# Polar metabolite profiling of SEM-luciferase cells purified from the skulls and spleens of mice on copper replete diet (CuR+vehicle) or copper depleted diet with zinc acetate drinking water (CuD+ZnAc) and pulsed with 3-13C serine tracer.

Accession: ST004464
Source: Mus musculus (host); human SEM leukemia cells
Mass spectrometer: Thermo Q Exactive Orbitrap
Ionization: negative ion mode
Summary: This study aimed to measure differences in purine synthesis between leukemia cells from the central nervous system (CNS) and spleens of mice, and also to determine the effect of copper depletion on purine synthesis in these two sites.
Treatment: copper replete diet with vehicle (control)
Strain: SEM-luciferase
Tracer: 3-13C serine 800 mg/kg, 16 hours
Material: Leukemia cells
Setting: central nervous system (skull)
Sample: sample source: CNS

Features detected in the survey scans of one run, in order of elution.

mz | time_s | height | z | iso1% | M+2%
157.124 | 481 | 4.4e5 | - | - | -
132.031 | 481 | 3.9e5 | - | - | -
83.025 | 481 | 3.9e5 | - | - | -
111.020 | 481 | 3.5e5 | - | - | -
80.965 | 482 | 1.6e6 | - | - | -
331.052 | 482 | 1.3e6 | - | - | -
134.048 | 482 | 1.3e6 | - | - | -
544.071 | 482 | 1.2e6 | - | - | -
493.054 | 482 | 9.9e5 | - | - | -
258.986 | 482 | 9.5e5 | - | - | -
503.056 | 482 | 9.4e5 | - | - | -
251.078 | 482 | 6.9e5 | - | - | -
212.076 | 482 | 5.0e5 | - | - | -
126.020 | 482 | 2.7e5 | - | - | -
135.946 | 483 | 1.4e6 | - | - | -
303.467 | 483 | 9.6e5 | - | - | -
803.155 | 483 | 6.9e5 | - | - | -
529.086 | 483 | 5.4e5 | - | - | -
116.072 | 483 | 4.4e5 | - | - | -
698.084 | 484 | 2.2e6 | 1 | 35 | 39
203.020 | 484 | 1.9e6 | - | - | -
596.088 | 484 | 1.5e6 | - | - | -
381.111 | 484 | 1.5e6 | - | - | -
163.062 | 484 | 1.3e6 | - | - | -
254.035 | 484 | 1.0e6 | - | - | -
165.020 | 484 | 1.0e6 | - | - | -
576.033 | 484 | 9.5e5 | - | - | -
421.064 | 484 | 9.3e5 | - | - | -
234.981 | 484 | 8.9e5 | - | - | -
102.020 | 484 | 6.9e5 | - | - | -
259.978 | 484 | 6.8e5 | - | - | -
295.068 | 484 | 5.9e5 | - | - | -
540.055 | 486 | 4.2e6 | 1 | 30 | -
124.002 | 486 | 2.3e6 | - | - | -
393.050 | 486 | 2.0e6 | - | - | -
255.234 | 486 | 1.9e6 | - | - | -
138.986 | 486 | 1.4e6 | - | - | -
259.985 | 486 | 1.3e6 | - | - | -
499.130 | 486 | 1.3e6 | - | - | -
557.144 | 486 | 1.2e6 | - | - | -
79.957 | 486 | 1.1e6 | - | - | -
478.070 | 486 | 7.4e5 | - | - | -
429.050 | 486 | 7.2e5 | - | - | -
381.008 | 486 | 6.8e5 | - | - | -
192.024 | 487 | 2.5e6 | - | - | -
304.062 | 487 | 2.2e6 | - | - | -
127.052 | 487 | 2.0e6 | - | - | -
386.067 | 487 | 9.8e5 | - | - | -
129.039 | 487 | 6.4e5 | - | - | -
124.004 | 488 | 2.5e6 | - | - | -
721.104 | 488 | 1.9e6 | - | - | -
912.134 | 488 | 1.4e6 | - | - | -
119.035 | 489 | 3.0e6 | - | - | -
706.120 | 489 | 1.4e6 | - | - | -
521.035 | 489 | 1.4e6 | - | - | -
550.069 | 490 | 3.4e6 | - | - | -
86.001 | 490 | 2.8e6 | - | - | -
406.010 | 490 | 2.6e6 | - | - | -
125.005 | 490 | 2.2e6 | - | - | -
72.993 | 490 | 1.8e6 | - | - | -
79.957 | 491 | 3.2e6 | - | - | -
570.999 | 491 | 1.9e6 | - | - | -
88.012 | 491 | 1.3e6 | - | - | -
425.055 | 495 | 3.5e6 | - | - | -
175.065 | 495 | 3.4e6 | - | - | -
124.988 | 495 | 1.4e6 | - | - | -
117.008 | 496 | 2.2e6 | - | - | -
303.039 | 496 | 1.2e6 | - | - | -
354.066 | 499 | 1.6e6 | - | - | -
175.075 | 503 | 2.3e6 | - | - | -
360.047 | 504 | 4.1e6 | - | - | -
175.343 | 504 | 2.2e6 | - | - | -
375.004 | 505 | 2.9e6 | - | - | -
86.001 | 506 | 3.6e6 | - | - | -
389.014 | 506 | 3.6e6 | - | - | -
91.717 | 506 | 2.6e6 | - | - | -
501.218 | 507 | 2.4e6 | - | - | -
175.069 | 507 | 2.3e6 | - | - | -
73.030 | 507 | 2.2e6 | - | - | -
570.999 | 507 | 2.0e6 | - | - | -
72.993 | 507 | 1.9e6 | - | - | -
454.158 | 508 | 4.1e6 | - | - | -
195.052 | 508 | 3.2e6 | - | - | -
144.003 | 508 | 1.5e6 | - | - | -
161.046 | 510 | 3.0e6 | - | - | -
197.983 | 510 | 2.1e6 | - | - | -
131.047 | 510 | 1.7e6 | - | - | -
324.095 | 511 | 2.9e6 | - | - | -
131.035 | 513 | 2.5e6 | - | - | -
661.113 | 514 | 2.6e6 | - | - | -
337.079 | 514 | 1.9e6 | - | - | -
75.680 | 514 | 1.7e6 | - | - | -
75.679 | 514 | 1.2e6 | - | - | -
323.063 | 515 | 3.5e6 | - | - | -
171.500 | 515 | 3.4e6 | - | - | -
835.104 | 516 | 2.9e6 | - | - | -
665.120 | 516 | 2.7e6 | - | - | -
806.115 | 516 | 1.6e6 | - | - | -
614.103 | 516 | 1.6e6 | - | - | -
710.160 | 518 | 1.4e6 | - | - | -
284.034 | 518 | 1.3e6 | - | - | -
305.053 | 519 | 2.7e6 | - | - | -
333.078 | 519 | 1.1e6 | - | - | -
864.168 | 520 | 3.9e6 | 1 | 36 | -
659.071 | 520 | 3.7e6 | - | - | -
145.998 | 520 | 2.4e6 | - | - | -
573.033 | 520 | 1.9e6 | - | - | -
334.077 | 520 | 1.9e6 | - | - | -
229.960 | 520 | 1.6e6 | - | - | -
333.025 | 520 | 1.5e6 | - | - | -
438.069 | 520 | 1.4e6 | - | - | -
154.014 | 520 | 1.2e6 | - | - | -
361.049 | 520 | 1.1e6 | - | - | -
489.086 | 521 | 4.0e6 | 1 | 46 | -
643.094 | 521 | 2.4e6 | - | - | -
848.189 | 521 | 2.3e6 | - | - | -
175.052 | 521 | 2.1e6 | - | - | -
247.047 | 521 | 2.0e6 | - | - | -
645.135 | 521 | 1.2e6 | - | - | -
185.987 | 521 | 1.1e6 | - | - | -
141.020 | 521 | 1.0e6 | - | - | -
295.068 | 521 | 8.0e5 | - | - | -
688.133 | 522 | 3.7e6 | - | - | -
460.108 | 522 | 3.5e6 | 1 | 32 | -
397.000 | 522 | 3.5e6 | - | - | -
672.155 | 522 | 3.0e6 | - | - | -
512.098 | 522 | 2.7e6 | - | - | -
321.048 | 522 | 2.5e6 | - | - | -
322.079 | 522 | 2.5e6 | - | - | -
315.082 | 522 | 2.4e6 | - | - | -
152.060 | 522 | 2.4e6 | - | - | -
835.185 | 522 | 1.9e6 | - | - | -
659.150 | 522 | 1.9e6 | - | - | -
409.101 | 522 | 1.6e6 | - | - | -
259.985 | 522 | 1.2e6 | - | - | -
674.158 | 522 | 7.4e5 | - | - | -
88.012 | 522 | 7.0e5 | - | - | -
85.030 | 523 | 3.3e6 | - | - | -
139.004 | 523 | 1.3e6 | - | - | -
123.902 | 523 | 1.2e6 | - | - | -
350.977 | 523 | 9.4e5 | - | - | -
273.093 | 523 | 8.9e5 | - | - | -
164.510 | 523 | 8.8e5 | - | - | -
514.139 | 523 | 7.9e5 | - | - | -
337.043 | 523 | 7.1e5 | - | - | -
333.069 | 525 | 3.2e6 | - | - | -
309.020 | 525 | 3.2e6 | - | - | -
893.227 | 525 | 2.6e6 | - | - | -
496.120 | 525 | 2.4e6 | - | - | -
690.175 | 525 | 2.3e6 | - | - | -
258.986 | 525 | 1.4e6 | - | - | -
245.031 | 525 | 1.4e6 | - | - | -
257.091 | 525 | 1.1e6 | - | - | -
364.993 | 525 | 8.5e5 | - | - | -
168.028 | 526 | 2.7e6 | - | - | -
688.215 | 526 | 1.7e6 | - | - | -
118.051 | 526 | 1.4e6 | - | - | -
152.012 | 526 | 1.3e6 | - | - | -
385.127 | 526 | 1.2e6 | - | - | -
128.031 | 526 | 6.9e5 | - | - | -
218.036 | 527 | 2.9e6 | - | - | -
717.194 | 527 | 2.6e6 | - | - | -
573.149 | 527 | 2.0e6 | - | - | -
307.075 | 527 | 2.0e6 | - | - | -
185.970 | 527 | 2.0e6 | - | - | -
175.044 | 527 | 1.4e6 | - | - | -
161.010 | 527 | 1.2e6 | - | - | -
242.081 | 527 | 1.1e6 | - | - | -
201.022 | 527 | 9.6e5 | - | - | -
127.999 | 527 | 8.0e5 | - | - | -
108.043 | 527 | 6.5e5 | - | - | -
197.984 | 528 | 2.8e6 | - | - | -
159.030 | 528 | 1.7e6 | - | - | -
397.116 | 528 | 1.7e6 | - | - | -
225.065 | 528 | 1.4e6 | - | - | -
369.058 | 528 | 1.4e6 | - | - | -
161.036 | 528 | 9.7e5 | - | - | -
139.994 | 528 | 7.2e5 | - | - | -
203.020 | 528 | 6.6e5 | - | - | -
426.941 | 528 | 5.7e5 | - | - | -
83.025 | 528 | 5.3e5 | - | - | -
122.986 | 529 | 1.4e6 | - | - | -
504.128 | 529 | 7.0e5 | - | - | -
174.965 | 530 | 3.9e6 | - | - | -
134.048 | 530 | 2.9e6 | - | - | -
401.018 | 530 | 2.8e6 | - | - | -
78.959 | 530 | 2.5e6 | - | - | -
535.028 | 530 | 1.7e6 | 1 | 32 | -
88.004 | 530 | 1.4e6 | - | - | -
749.185 | 530 | 1.3e6 | - | - | -
142.981 | 530 | 1.3e6 | - | - | -
412.065 | 530 | 1.0e6 | - | - | -
216.016 | 530 | 9.7e5 | - | - | -
187.025 | 530 | 7.1e5 | - | - | -
389.051 | 530 | 5.4e5 | - | - | -
80.965 | 531 | 3.2e6 | - | - | -
833.097 | 531 | 1.1e6 | - | - | -
169.047 | 531 | 6.7e5 | - | - | -
350.074 | 531 | 6.5e5 | - | - | -
137.025 | 531 | 5.4e5 | - | - | -
137.041 | 533 | 3.2e6 | - | - | -
491.130 | 533 | 2.5e6 | - | - | -
98.967 | 533 | 2.0e6 | - | - | -
308.063 | 533 | 1.5e6 | - | - | -
863.163 | 533 | 1.4e6 | - | - | -
213.018 | 533 | 8.9e5 | - | - | -
220.033 | 533 | 8.1e5 | - | - | -
533.188 | 533 | 5.5e5 | - | - | -
175.036 | 534 | 3.9e6 | - | - | -
272.055 | 534 | 2.9e6 | - | - | -
197.977 | 534 | 1.9e6 | - | - | -
343.093 | 534 | 1.3e6 | - | - | -
114.020 | 534 | 1.3e6 | - | - | -
125.003 | 534 | 9.8e5 | - | - | -
152.036 | 534 | 9.0e5 | - | - | -
189.005 | 534 | 9.0e5 | - | - | -
462.069 | 534 | 6.0e5 | - | - | -
125.025 | 534 | 5.3e5 | - | - | -
102.020 | 534 | 5.1e5 | - | - | -
628.074 | 535 | 3.8e6 | 1 | 32 | -
330.046 | 535 | 2.5e6 | - | - | -
153.990 | 535 | 2.2e6 | - | - | -
315.098 | 535 | 1.4e6 | - | - | -
718.117 | 535 | 1.3e6 | - | - | -
701.074 | 535 | 1.1e6 | - | - | -
142.051 | 535 | 9.9e5 | - | - | -
200.986 | 535 | 9.3e5 | - | - | -
130.051 | 535 | 8.9e5 | - | - | -
145.051 | 535 | 8.4e5 | - | - | -
214.084 | 535 | 7.8e5 | - | - | -
335.063 | 535 | 7.8e5 | - | - | -
817.120 | 535 | 7.7e5 | - | - | -
437.084 | 535 | 7.3e5 | - | - | -
342.001 | 535 | 6.9e5 | - | - | -
306.050 | 535 | 6.8e5 | - | - | -
353.055 | 535 | 6.3e5 | - | - | -
100.004 | 535 | 4.9e5 | - | - | -
862.160 | 536 | 2.4e6 | - | - | -
153.992 | 536 | 1.8e6 | - | - | -
835.139 | 536 | 1.5e6 | - | - | -
260.072 | 536 | 1.5e6 | - | - | -
153.067 | 536 | 8.1e5 | - | - | -
293.052 | 536 | 5.5e5 | - | - | -
503.095 | 537 | 2.3e6 | - | - | -
357.156 | 537 | 1.1e6 | - | - | -
252.028 | 537 | 7.3e5 | - | - | -
689.129 | 537 | 6.3e5 | - | - | -
197.057 | 538 | 3.1e6 | - | - | -
252.022 | 538 | 1.6e6 | - | - | -
227.962 | 538 | 1.5e6 | - | - | -
175.040 | 538 | 1.3e6 | - | - | -
453.090 | 538 | 1.2e6 | - | - | -
261.062 | 538 | 1.1e6 | - | - | -
508.055 | 538 | 1.0e6 | - | - | -
108.004 | 538 | 1.0e6 | - | - | -
203.050 | 538 | 9.1e5 | - | - | -
338.033 | 538 | 7.6e5 | - | - | -
355.090 | 538 | 7.0e5 | - | - | -
256.237 | 538 | 5.8e5 | - | - | -
196.071 | 538 | 4.8e5 | - | - | -
76.238 | 538 | 3.6e5 | - | - | -
339.201 | 539 | 2.8e6 | 1 | 28 | -
226.084 | 539 | 2.1e6 | - | - | -
286.051 | 539 | 1.7e6 | - | - | -
804.116 | 539 | 8.4e5 | - | - | -
459.066 | 539 | 6.8e5 | - | - | -
331.050 | 539 | 5.9e5 | - | - | -
109.041 | 539 | 5.4e5 | - | - | -
135.987 | 541 | 1.1e6 | - | - | -
205.036 | 541 | 1.0e6 | - | - | -
252.525 | 541 | 9.8e5 | - | - | -
179.046 | 541 | 9.5e5 | - | - | -
122.025 | 541 | 7.4e5 | - | - | -
105.997 | 541 | 7.1e5 | - | - | -
279.073 | 541 | 5.3e5 | - | - | -
118.999 | 541 | 5.3e5 | - | - | -
167.989 | 541 | 5.0e5 | - | - | -
153.991 | 542 | 2.4e6 | - | - | -
376.043 | 542 | 2.2e6 | - | - | -
857.065 | 542 | 1.7e6 | 1 | 40 | 72
530.106 | 542 | 1.1e6 | - | - | -
336.329 | 542 | 1.0e6 | - | - | -
160.008 | 542 | 9.1e5 | - | - | -
697.056 | 542 | 8.4e5 | - | - | -
861.062 | 542 | 8.4e5 | - | - | -
154.994 | 542 | 8.3e5 | - | - | -
205.160 | 542 | 8.0e5 | - | - | -
177.041 | 542 | 7.5e5 | - | - | -
342.558 | 542 | 7.4e5 | - | - | -
154.048 | 542 | 6.9e5 | - | - | -
183.971 | 542 | 6.9e5 | - | - | -
196.062 | 542 | 6.6e5 | - | - | -
125.766 | 542 | 6.3e5 | - | - | -
346.103 | 542 | 6.0e5 | - | - | -
558.067 | 542 | 5.7e5 | - | - | -
405.069 | 542 | 4.5e5 | - | - | -
197.978 | 543 | 1.6e6 | - | - | -
175.089 | 543 | 1.5e6 | - | - | -
296.022 | 543 | 1.4e6 | - | - | -
275.042 | 543 | 1.0e6 | - | - | -
566.981 | 543 | 1.0e6 | - | - | -
396.973 | 543 | 9.2e5 | - | - | -
858.141 | 543 | 8.7e5 | - | - | -
259.978 | 543 | 8.4e5 | - | - | -
308.982 | 543 | 5.5e5 | - | - | -
319.032 | 543 | 5.5e5 | - | - | -
501.218 | 543 | 5.2e5 | - | - | -
529.008 | 543 | 4.9e5 | - | - | -
171.030 | 543 | 4.7e5 | - | - | -
175.002 | 543 | 3.9e5 | - | - | -
525.012 | 544 | 1.2e6 | - | - | -
154.063 | 544 | 9.4e5 | - | - | -
175.092 | 544 | 8.0e5 | - | - | -
205.529 | 544 | 7.8e5 | - | - | -
221.083 | 544 | 5.5e5 | - | - | -
860.066 | 544 | 4.8e5 | - | - | -
318.061 | 544 | 4.7e5 | - | - | -
219.051 | 544 | 4.4e5 | - | - | -
212.003 | 545 | 1.8e6 | - | - | -
354.074 | 545 | 1.7e6 | - | - | -
283.265 | 545 | 1.6e6 | - | - | -
369.022 | 545 | 1.6e6 | - | - | -
197.997 | 545 | 1.4e6 | - | - | -
446.035 | 545 | 1.1e6 | - | - | -
334.127 | 545 | 1.1e6 | - | - | -
144.031 | 545 | 8.3e5 | - | - | -
189.041 | 545 | 6.1e5 | - | - | -
175.041 | 545 | 6.1e5 | - | - | -
169.062 | 545 | 5.7e5 | - | - | -
361.023 | 545 | 4.8e5 | - | - | -
248.985 | 545 | 4.5e5 | - | - | -
175.019 | 546 | 4.0e6 | - | - | -
197.980 | 546 | 1.5e6 | - | - | -
229.013 | 546 | 1.4e6 | - | - | -
386.067 | 546 | 1.2e6 | - | - | -
295.886 | 546 | 1.1e6 | - | - | -
326.189 | 546 | 1.1e6 | - | - | -
192.989 | 546 | 9.4e5 | - | - | -
312.173 | 546 | 9.0e5 | - | - | -
536.064 | 546 | 6.8e5 | - | - | -
520.016 | 546 | 6.6e5 | - | - | -
546.100 | 546 | 5.8e5 | - | - | -
140.983 | 546 | 5.5e5 | - | - | -
423.080 | 546 | 5.4e5 | - | - | -
152.996 | 546 | 5.0e5 | - | - | -
377.044 | 546 | 4.0e5 | - | - | -
349.007 | 547 | 1.5e6 | - | - | -
137.025 | 547 | 5.8e5 | - | - | -
145.051 | 547 | 5.0e5 | - | - | -
248.078 | 547 | 5.0e5 | - | - | -
130.015 | 547 | 4.0e5 | - | - | -
365.003 | 547 | 3.6e5 | - | - | -
170.997 | 547 | 3.5e5 | - | - | -
112.041 | 549 | 7.4e5 | - | - | -
121.041 | 549 | 7.2e5 | - | - | -
116.983 | 549 | 6.3e5 | - | - | -
393.050 | 550 | 2.9e6 | 1 | 16 | -
267.073 | 550 | 2.0e6 | - | - | -
513.090 | 550 | 1.2e6 | - | - | -
495.081 | 550 | 7.9e5 | - | - | -
98.025 | 550 | 6.3e5 | - | - | -
311.063 | 550 | 5.6e5 | - | - | -
389.035 | 550 | 4.7e5 | - | - | -
531.068 | 550 | 4.2e5 | - | - | -
149.046 | 550 | 4.0e5 | - | - | -
86.025 | 550 | 3.8e5 | - | - | -
407.085 | 550 | 3.6e5 | - | - | -
162.041 | 550 | 3.5e5 | - | - | -
275.014 | 550 | 3.3e5 | - | - | -
218.031 | 551 | 2.3e6 | - | - | -
598.038 | 551 | 1.8e6 | 1 | 28 | -
930.090 | 551 | 1.6e6 | 1 | 48 | 32
775.038 | 551 | 1.2e6 | 1 | 48 | -
249.062 | 551 | 1.1e6 | - | - | -
392.053 | 551 | 9.2e5 | - | - | -
780.032 | 551 | 8.6e5 | - | - | -
663.136 | 551 | 7.9e5 | - | - | -
509.070 | 551 | 7.7e5 | - | - | -
157.124 | 551 | 7.1e5 | - | - | -
337.044 | 551 | 4.0e5 | - | - | -
259.023 | 552 | 1.2e6 | - | - | -
127.999 | 552 | 1.2e6 | - | - | -
495.044 | 552 | 1.1e6 | - | - | -
297.884 | 552 | 8.3e5 | - | - | -
173.999 | 552 | 7.4e5 | - | - | -
624.040 | 552 | 6.1e5 | - | - | -
426.048 | 552 | 5.7e5 | - | - | -
856.096 | 552 | 5.1e5 | - | - | -
166.055 | 552 | 4.8e5 | - | - | -
785.126 | 552 | 4.6e5 | - | - | -
391.090 | 552 | 4.6e5 | - | - | -
782.031 | 552 | 4.5e5 | - | - | -
350.005 | 552 | 4.3e5 | - | - | -
489.078 | 552 | 3.6e5 | - | - | -
153.020 | 552 | 3.6e5 | - | - | -
84.009 | 552 | 2.7e5 | - | - | -
764.092 | 553 | 1.3e6 | 1 | 42 | -
191.011 | 553 | 7.8e5 | - | - | -
602.057 | 553 | 6.7e5 | - | - | -
229.987 | 553 | 6.1e5 | - | - | -
